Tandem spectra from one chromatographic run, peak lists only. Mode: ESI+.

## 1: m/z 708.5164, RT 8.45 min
439.200/450 440.193/259 495.261/999 496.256/282 503.316/210 551.307/484 551.338/263 552.327/248
607.395/385 609.393/221 663.450/240 687.478/233 705.486/210 706.482/359

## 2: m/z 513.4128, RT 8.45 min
92.065/202 132.994/224 143.014/229 183.093/262 191.108/246 191.171/224 229.190/240 255.203/229
341.139/213 376.165/240 381.811/229 511.393/295 511.822/213 513.410/999

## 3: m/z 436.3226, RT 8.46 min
149.093/38 175.814/43 324.203/62 326.200/55 351.221/73 352.223/35 364.233/58 378.235/39
380.254/147 381.269/54 406.278/55 420.286/92 421.295/80 436.319/999

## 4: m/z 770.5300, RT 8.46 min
108.080/999 109.077/187 110.079/79 235.748/54 438.286/48 439.211/50 495.266/118 552.339/55
608.390/55 663.450/50 685.426/125 686.438/97 749.496/48 767.785/46

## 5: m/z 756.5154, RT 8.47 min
94.064/999 95.068/204 364.205/129 439.208/336 551.333/146 591.372/124 685.427/686 686.433/764
687.437/272 692.419/217 712.380/227 713.383/144 754.529/177 756.514/126

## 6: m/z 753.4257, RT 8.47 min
94.065/301 648.425/99 670.457/93 685.342/128 685.438/999 686.438/537 687.434/153 691.397/162
696.356/99 697.094/94 709.372/201 710.372/218 711.398/139 712.378/165

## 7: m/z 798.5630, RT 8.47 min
122.085/75 134.096/116 136.110/999 137.107/331 361.211/78 384.124/70 439.194/69 466.806/74
495.263/94 551.323/71 609.392/78 749.981/74 795.517/76 795.558/127

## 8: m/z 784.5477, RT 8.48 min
106.064/32 107.071/34 122.096/999 123.095/107 124.086/154 383.137/21 439.200/46 495.266/97
496.266/30 551.321/60 607.388/33

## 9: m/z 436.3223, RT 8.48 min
121.103/51 272.114/42 299.816/42 346.212/41 351.110/42 351.215/60 364.281/42 380.256/238
381.265/67 392.253/42 406.266/110 420.210/44 420.282/117 436.320/999

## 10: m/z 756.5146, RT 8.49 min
53.931/153 94.063/999 95.069/130 161.130/172 608.388/142 677.744/133 685.435/910 686.442/841
686.520/133 687.443/297 707.490/136 711.392/144 712.393/194 752.518/155

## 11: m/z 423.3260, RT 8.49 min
199.072/160 246.097/154 278.079/214 322.200/165 323.191/152 352.674/183 353.176/173 356.171/175
377.253/254 391.262/178 393.273/311 407.290/282 409.290/196 423.325/999

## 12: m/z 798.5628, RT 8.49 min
95.938/57 121.089/87 122.110/69 134.039/56 134.094/165 136.110/999 137.108/248 437.272/61
439.195/56 607.389/84 663.446/55 685.443/54 795.536/88 796.559/101

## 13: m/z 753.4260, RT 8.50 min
94.018/145 94.063/999 443.290/145 493.690/202 495.239/248 685.433/988 686.433/884 687.426/431
695.349/352 709.378/333 710.375/371 711.382/619 712.384/169 751.526/186

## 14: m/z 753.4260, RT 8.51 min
83.048/111 94.065/221 439.198/104 495.259/102 647.423/117 670.432/100 685.435/999 686.433/469
695.347/93 709.376/330 710.379/239 711.383/269 712.381/148 751.154/122

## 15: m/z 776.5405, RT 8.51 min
114.092/855 289.170/207 439.198/501 440.204/459 495.264/999 496.275/322 497.265/245 551.320/701
552.331/568 607.384/614 608.398/231 663.444/238 687.463/210 774.296/221

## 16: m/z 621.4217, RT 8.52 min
122.093/91 141.060/105 163.110/116 164.115/98 223.099/95 240.960/95 281.271/86 457.700/84
590.596/91 612.928/130 618.430/88 618.475/107 619.408/114 621.415/999

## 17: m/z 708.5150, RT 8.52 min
383.154/384 385.143/305 433.339/356 439.207/660 495.263/999 496.267/384 551.332/638 607.401/299
608.406/372 647.425/344 664.339/299 664.470/395 670.454/457 705.499/367

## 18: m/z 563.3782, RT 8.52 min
102.980/163 241.200/151 267.120/194 302.739/155 311.248/151 383.828/205 449.219/163 473.301/170
506.334/182 532.855/197 560.378/260 561.359/166 561.397/380 563.378/999

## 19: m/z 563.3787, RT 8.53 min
138.132/103 257.232/114 273.172/106 337.088/138 338.108/119 352.727/119 389.891/116 395.167/111
449.222/160 532.276/106 539.112/103 560.307/135 561.397/230 563.370/999

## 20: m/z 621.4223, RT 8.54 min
119.087/638 137.132/481 191.173/614 253.185/457 375.231/554 409.109/361 505.317/999 519.573/397
575.055/457 577.038/554 577.334/445 583.323/397 618.414/493 619.408/902

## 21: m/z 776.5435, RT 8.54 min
44.944/276 110.080/394 114.089/256 176.022/280 439.201/699 495.260/969 496.263/999 497.274/261
551.319/787 552.341/477 607.382/650 608.389/546 609.402/276 663.454/300

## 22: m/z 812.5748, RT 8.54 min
133.072/112 147.090/199 147.948/107 148.087/249 148.113/309 149.108/137 150.126/999 151.126/331
152.087/112 495.255/146 495.285/159 551.312/155 686.455/175 778.515/110

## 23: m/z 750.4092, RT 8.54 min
175.110/130 179.104/116 521.512/135 554.368/121 654.315/150 685.432/999 686.433/356 691.910/121
693.356/270 695.338/157 709.378/622 710.385/380 711.388/349 712.380/233

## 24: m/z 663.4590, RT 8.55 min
251.044/71 327.077/283 328.080/80 383.139/585 384.142/139 439.202/823 440.204/229 495.264/999
496.267/305 497.269/57 551.326/348 552.329/157 607.388/120 608.391/59

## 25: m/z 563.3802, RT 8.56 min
224.134/105 261.067/165 262.230/110 393.157/88 449.220/107 450.244/88 515.172/102 516.306/93
522.412/88 535.310/107 548.217/88 560.193/95 561.401/255 563.374/999

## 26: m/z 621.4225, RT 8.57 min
193.088/441 198.112/378 276.693/410 310.174/347 448.345/441 474.292/652 557.225/473 583.336/694
586.475/526 596.384/441 619.329/441 619.386/999 619.426/862 619.910/599

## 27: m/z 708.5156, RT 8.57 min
380.240/517 383.138/648 439.192/727 440.208/683 495.259/754 496.270/710 545.369/639 551.332/990
607.383/517 609.386/639 647.424/999 669.463/517 688.497/464 691.941/456

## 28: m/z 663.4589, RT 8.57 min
251.045/80 307.107/79 327.076/303 383.139/731 384.143/180 439.202/910 440.204/267 495.264/999
496.267/313 497.270/72 551.325/473 552.329/177 607.389/139 608.393/59

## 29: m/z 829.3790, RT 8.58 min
128.105/53 164.141/101 165.140/81 170.093/64 172.116/73 188.844/57 242.964/381 243.968/89
244.961/289 369.079/948 370.086/161 371.076/999 372.080/108 773.868/55

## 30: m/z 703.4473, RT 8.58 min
147.121/305 174.915/261 243.145/598 439.201/280 467.292/274 546.332/267 577.387/312 699.534/293
700.472/286 700.937/331 700.969/350 701.406/999 701.795/299 701.942/503

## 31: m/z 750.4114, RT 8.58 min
237.045/126 333.056/157 621.020/150 653.313/138 656.303/140 685.434/999 686.440/353 693.346/313
694.344/279 696.351/150 709.374/592 710.380/503 711.371/524 712.379/423

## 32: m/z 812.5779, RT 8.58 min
115.075/148 121.092/110 147.091/248 148.110/339 149.108/173 150.090/110 150.126/999 151.124/256
152.130/175 155.148/106 607.382/194 608.399/125 775.913/119 810.508/121

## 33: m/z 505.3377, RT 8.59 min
97.023/749 133.082/500 175.139/531 193.163/577 228.139/718 307.240/546 366.686/390 440.741/453
463.389/593 502.344/546 502.431/546 503.310/999 503.382/874 503.418/655

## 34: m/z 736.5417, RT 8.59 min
307.122/414 439.214/625 466.784/430 495.262/991 495.309/820 496.284/503 552.349/763 607.374/739
608.382/455 647.418/641 648.426/723 690.524/690 693.418/544 722.391/999

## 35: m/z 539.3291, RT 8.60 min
208.122/185 237.155/182 260.794/168 278.706/150 359.024/153 441.216/250 479.887/125 497.276/999
498.276/207 501.459/128 520.344/153 537.337/392 537.427/125 537.487/161

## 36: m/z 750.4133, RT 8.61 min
387.198/79 495.254/98 631.408/82 685.432/783 686.439/233 693.347/250 694.357/89 695.343/97
696.343/85 709.379/999 710.383/444 711.382/417 712.388/138 713.360/77

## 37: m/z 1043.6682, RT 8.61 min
385.294/108 477.162/95 647.425/180 648.434/101 691.412/632 691.915/999 692.409/775 692.904/310
693.415/180 693.923/101 720.374/99 721.378/179 722.359/112 722.396/132

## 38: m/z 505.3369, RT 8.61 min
160.873/134 219.212/205 257.970/173 341.315/177 346.367/201 361.998/189 447.810/189 490.378/118
491.211/114 502.343/181 502.498/130 503.292/142 503.324/205 505.336/999

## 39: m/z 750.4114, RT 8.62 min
149.059/66 652.653/74 653.320/83 654.318/80 685.436/392 686.437/191 693.352/184 694.350/114
695.353/147 695.587/67 709.378/999 710.380/391 711.378/464 712.383/179

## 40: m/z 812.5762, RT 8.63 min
72.019/55 83.086/49 134.089/50 146.118/51 147.091/143 148.112/240 148.132/55 149.109/89
150.126/999 151.127/148 152.120/79 495.926/64 721.499/50 771.081/69

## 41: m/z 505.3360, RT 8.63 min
107.088/296 125.131/190 145.098/174 241.166/259 324.692/174 333.197/248 340.407/211 371.144/180
401.010/238 449.046/169 460.241/180 502.441/185 503.318/444 505.332/999

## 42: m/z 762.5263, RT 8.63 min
99.055/335 100.074/751 102.126/382 439.203/496 440.205/416 495.263/999 496.266/858 497.250/429
551.317/396 551.327/872 564.599/342 607.391/704 725.380/496 726.354/543

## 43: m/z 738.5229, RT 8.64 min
297.210/275 383.142/490 439.176/245 440.201/496 495.272/999 496.275/455 550.799/413 551.323/359
607.383/311 685.440/574 686.423/275 735.476/598 735.817/269 736.708/293

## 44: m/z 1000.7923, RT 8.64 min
337.116/265 338.212/320 341.168/310 341.257/390 439.206/325 495.254/999 496.270/475 551.328/535
552.319/415 607.386/639 608.396/345 663.445/789 664.452/450 685.427/335

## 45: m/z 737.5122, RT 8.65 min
157.113/588 250.148/564 495.259/705 496.261/670 551.318/634 562.926/682 607.396/775 611.904/623
647.420/928 685.434/999 723.350/552 723.393/552 734.813/588 735.512/846

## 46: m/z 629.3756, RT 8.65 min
224.141/333 233.118/347 253.191/354 265.113/444 403.137/243 473.344/284 503.293/291 525.511/243
563.365/298 625.420/270 626.469/361 627.380/395 627.418/375 629.373/999

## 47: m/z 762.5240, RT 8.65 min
102.091/265 432.288/265 439.202/999 493.495/265 495.267/939 505.336/280 551.320/599 552.307/260
562.383/260 607.386/684 607.438/270 608.380/400 663.442/370 760.824/295

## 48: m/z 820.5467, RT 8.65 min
90.957/102 154.079/117 156.083/111 158.095/878 159.101/323 161.104/578 162.126/332 563.427/108
605.426/113 685.430/999 686.439/610 687.424/291 765.487/104 802.856/119

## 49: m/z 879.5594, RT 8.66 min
97.968/104 171.084/136 199.170/111 210.123/102 213.137/417 214.144/102 214.151/141 215.089/111
215.125/374 215.157/120 216.132/109 217.105/999 217.170/109 220.165/143

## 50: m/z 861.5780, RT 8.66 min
159.166/170 198.123/144 199.120/999 200.121/391 200.132/196 200.138/294 201.138/190 202.127/291
202.166/167 313.204/138 473.777/153 495.239/155 618.499/147 685.435/386

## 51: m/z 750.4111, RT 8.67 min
387.200/60 653.304/71 654.308/60 655.305/53 685.436/315 686.435/129 693.342/181 694.348/92
695.345/101 696.344/69 709.379/999 710.381/334 711.381/408 712.376/155

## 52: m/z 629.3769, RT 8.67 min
280.127/90 328.198/82 334.160/68 393.235/98 411.302/94 473.036/74 474.773/100 552.340/76
589.372/96 619.399/118 626.380/140 627.401/102 627.551/142 629.370/999

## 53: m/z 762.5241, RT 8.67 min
53.962/234 94.066/222 383.139/258 439.194/278 476.310/230 490.290/222 495.262/999 496.257/246
551.321/338 552.327/230 607.383/326 663.436/234 725.376/262 759.999/226

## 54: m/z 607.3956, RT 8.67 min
175.128/328 327.074/976 327.117/359 328.086/328 383.129/427 439.199/823 495.259/420 496.255/458
539.949/412 551.326/397 552.340/328 565.435/359 604.735/442 605.421/999

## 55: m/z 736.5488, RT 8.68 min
244.164/504 283.264/545 495.262/999 551.315/676 551.352/494 648.482/434 649.440/726 650.289/504
685.444/706 692.916/484 693.407/515 725.550/545 734.536/757 734.818/454

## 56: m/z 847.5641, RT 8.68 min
185.105/999 186.121/687 187.101/359 187.121/324 188.071/329 188.139/290 189.137/410 608.372/278
685.430/487 686.444/371 844.600/418 845.092/563 845.573/299 845.589/299

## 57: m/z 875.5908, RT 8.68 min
171.101/100 213.137/999 214.153/457 215.085/142 215.122/367 215.159/165 216.105/111 217.101/465
217.172/146 243.133/110 383.125/100 658.742/119 685.432/119 873.562/108

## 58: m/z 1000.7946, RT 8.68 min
129.984/475 337.102/336 337.186/302 342.245/346 439.198/282 495.261/999 496.270/366 497.263/420
551.326/747 552.336/579 607.389/406 608.386/297 663.447/633 664.448/435

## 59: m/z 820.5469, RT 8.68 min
146.096/86 156.145/169 158.094/399 159.097/153 161.107/368 162.126/236 186.097/87 439.204/122
607.383/95 668.880/86 685.435/999 686.438/588 687.435/145 740.461/85

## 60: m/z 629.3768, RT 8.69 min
144.164/59 155.072/76 301.134/65 351.095/58 359.159/76 397.390/67 405.249/70 421.774/68
516.035/64 613.513/62 627.332/61 627.395/62 627.555/85 629.368/999

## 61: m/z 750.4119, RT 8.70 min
219.097/53 487.181/67 653.321/83 685.434/230 686.438/84 693.345/192 694.350/93 695.351/63
696.346/57 709.378/999 710.383/638 711.376/582 712.387/289 713.380/67

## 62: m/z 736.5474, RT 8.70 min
187.065/623 200.129/647 235.079/599 384.077/588 406.219/635 439.198/999 495.260/905 495.288/799
552.323/717 645.365/576 648.420/823 661.365/599 689.488/564 694.378/635

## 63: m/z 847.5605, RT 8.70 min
145.988/267 184.110/390 185.107/999 186.098/394 187.122/438 189.134/342 296.236/245 496.271/263
685.439/723 686.442/412 844.589/324 845.069/280 845.109/302 845.570/460

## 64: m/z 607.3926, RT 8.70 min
251.043/457 252.966/314 275.112/307 327.075/999 363.166/314 383.145/799 384.145/357 439.198/706
495.267/949 495.336/342 551.336/342 552.334/400 605.399/507 607.396/364

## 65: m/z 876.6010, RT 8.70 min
137.865/239 209.198/211 211.121/232 211.183/317 212.144/317 213.106/218 213.135/763 214.154/879
215.123/651 215.156/281 216.139/411 217.103/999 217.168/422 219.090/313

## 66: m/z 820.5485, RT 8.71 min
135.097/188 157.080/238 158.095/972 159.098/610 161.105/583 162.124/466 163.123/352 383.141/184
685.431/852 686.433/999 687.442/332 816.538/225 817.511/198 818.757/184

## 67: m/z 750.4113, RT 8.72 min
387.209/49 631.424/60 653.317/71 654.330/52 685.427/96 686.438/78 693.346/212 694.346/130
695.350/121 709.374/999 710.384/430 711.377/542 712.374/274 713.379/87

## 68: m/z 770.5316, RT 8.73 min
108.079/999 109.076/303 117.093/88 226.952/95 289.112/102 458.274/88 495.263/140 552.326/213
648.427/97 685.434/360 686.438/165 750.165/91 754.822/115 767.510/107

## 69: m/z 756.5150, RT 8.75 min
94.065/263 337.058/145 483.039/142 495.279/172 551.306/148 577.190/148 685.438/352 686.431/199
696.339/258 697.339/150 711.372/263 712.372/999 713.379/467 756.507/183

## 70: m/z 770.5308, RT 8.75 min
108.079/999 109.078/359 110.080/259 122.101/218 178.995/213 200.949/209 267.008/204 360.960/241
473.080/227 666.462/218 685.431/559 686.426/345 756.758/241 767.341/223

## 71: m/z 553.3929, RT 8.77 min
108.083/463 164.080/463 182.893/447 263.198/503 298.358/414 313.180/861 343.303/439 441.235/601
497.280/999 531.344/414 550.621/617 551.363/885 551.631/991 553.391/966

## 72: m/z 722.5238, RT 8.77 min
292.177/42 439.203/122 440.192/50 495.262/122 496.268/121 497.280/56 551.325/115 552.327/44
553.338/47 607.396/79 664.448/42 685.432/999 686.438/251 719.494/47

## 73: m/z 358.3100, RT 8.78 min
106.083/239 115.051/174 120.053/169 123.111/204 157.013/195 173.935/182 184.104/169 199.136/261
230.164/221 246.721/230 313.034/226 342.279/256 343.279/217 358.307/999

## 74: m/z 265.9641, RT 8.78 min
167.076/934 174.087/606 202.156/573 207.093/999 208.094/557 208.128/884 215.898/786 220.186/737
221.849/606 223.119/655 234.115/557 246.109/639 249.140/802 251.111/819

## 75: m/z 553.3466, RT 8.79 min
122.093/137 285.211/142 313.178/216 382.258/137 437.426/147 441.215/328 497.276/999 498.280/529
499.297/171 504.594/142 550.628/345 551.320/176 551.353/418 551.629/199

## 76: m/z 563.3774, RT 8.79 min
90.974/122 134.119/122 158.963/155 191.028/113 199.187/127 266.281/116 273.159/149 363.166/152
387.342/130 547.469/144 561.391/205 561.496/119 561.859/141 563.376/999

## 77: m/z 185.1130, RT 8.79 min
103.051/286 115.052/258 116.021/258 128.050/275 130.070/337 142.059/365 155.060/999 157.081/298
168.084/253 169.892/264 170.098/253 171.079/264 173.085/264 182.090/281

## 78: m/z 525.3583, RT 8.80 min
121.103/510 159.978/510 184.967/479 203.182/479 226.217/427 300.151/458 385.206/479 400.237/447
400.464/500 429.433/500 482.348/656 523.381/437 523.497/437 525.356/999

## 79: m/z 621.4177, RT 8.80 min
94.065/152 242.950/168 291.100/152 455.174/152 460.288/162 498.283/184 512.266/278 567.317/197
583.396/158 599.403/168 608.167/178 619.392/191 619.908/162 621.418/999

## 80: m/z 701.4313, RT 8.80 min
158.960/122 170.157/156 171.062/120 175.121/110 196.204/108 226.951/245 265.169/110 437.018/127
481.311/139 538.855/142 583.368/115 645.375/331 699.282/118 701.430/999

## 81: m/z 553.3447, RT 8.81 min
101.068/73 153.063/71 340.257/65 369.213/129 374.183/79 441.214/214 442.218/125 497.274/999
498.281/355 499.282/230 550.470/75 550.635/110 551.349/243 551.624/140

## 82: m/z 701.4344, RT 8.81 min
94.066/201 202.182/209 249.151/201 302.148/241 365.689/213 373.864/237 414.388/193 590.311/201
616.392/205 645.361/333 646.376/574 699.450/269 699.479/333 701.427/999

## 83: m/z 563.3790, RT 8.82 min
130.043/92 226.943/137 233.884/102 273.057/110 286.176/106 305.308/90 389.314/98 476.189/112
521.369/133 539.363/94 561.402/148 561.496/100 561.718/129 563.376/999

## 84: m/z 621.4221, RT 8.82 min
122.094/99 155.050/89 240.959/146 268.071/91 399.133/105 455.207/144 511.266/184 512.253/156
546.389/93 553.380/142 591.883/101 619.403/154 619.732/109 621.414/999

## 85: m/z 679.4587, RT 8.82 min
383.139/315 384.132/315 399.127/294 455.204/302 495.260/554 511.251/332 551.320/294 552.332/378
567.317/382 575.271/252 608.412/319 677.454/285 677.473/575 679.456/999

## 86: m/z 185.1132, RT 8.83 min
115.965/418 132.083/500 143.067/489 143.086/438 154.067/622 155.058/999 156.087/612 158.099/540
168.077/489 169.077/449 170.089/622 171.102/703 172.110/489 183.096/479

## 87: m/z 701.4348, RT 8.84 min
122.093/84 158.961/72 163.128/68 247.297/68 306.700/64 399.357/75 437.002/80 491.044/67
645.370/110 646.359/88 647.365/67 687.745/68 699.455/65 701.430/999

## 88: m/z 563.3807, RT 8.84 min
95.088/103 129.986/84 215.127/73 216.920/78 344.304/80 383.243/101 467.878/99 474.371/88
511.714/80 539.469/75 558.688/82 561.346/111 561.393/199 563.373/999

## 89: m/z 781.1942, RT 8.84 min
106.067/200 107.070/193 118.972/190 122.095/999 124.087/346 209.244/204 267.004/211 281.050/200
336.866/204 356.068/251 357.068/233 495.265/266 779.516/211 781.183/835

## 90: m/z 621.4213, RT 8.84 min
90.024/107 117.093/98 170.077/111 257.258/105 288.190/142 291.229/98 343.075/101 411.145/114
511.247/114 579.441/109 615.518/107 619.397/138 619.593/127 621.417/999

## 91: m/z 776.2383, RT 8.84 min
149.041/494 207.030/629 223.058/552 224.070/688 225.046/564 266.999/658 281.050/705 282.055/640
285.007/858 299.058/999 301.057/505 341.017/893 355.064/905 356.063/870

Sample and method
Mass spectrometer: maXis
Extract: methanol
Dose: 10 µM
Run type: standard
Study: NIH Pharmacologically Active Library
Repository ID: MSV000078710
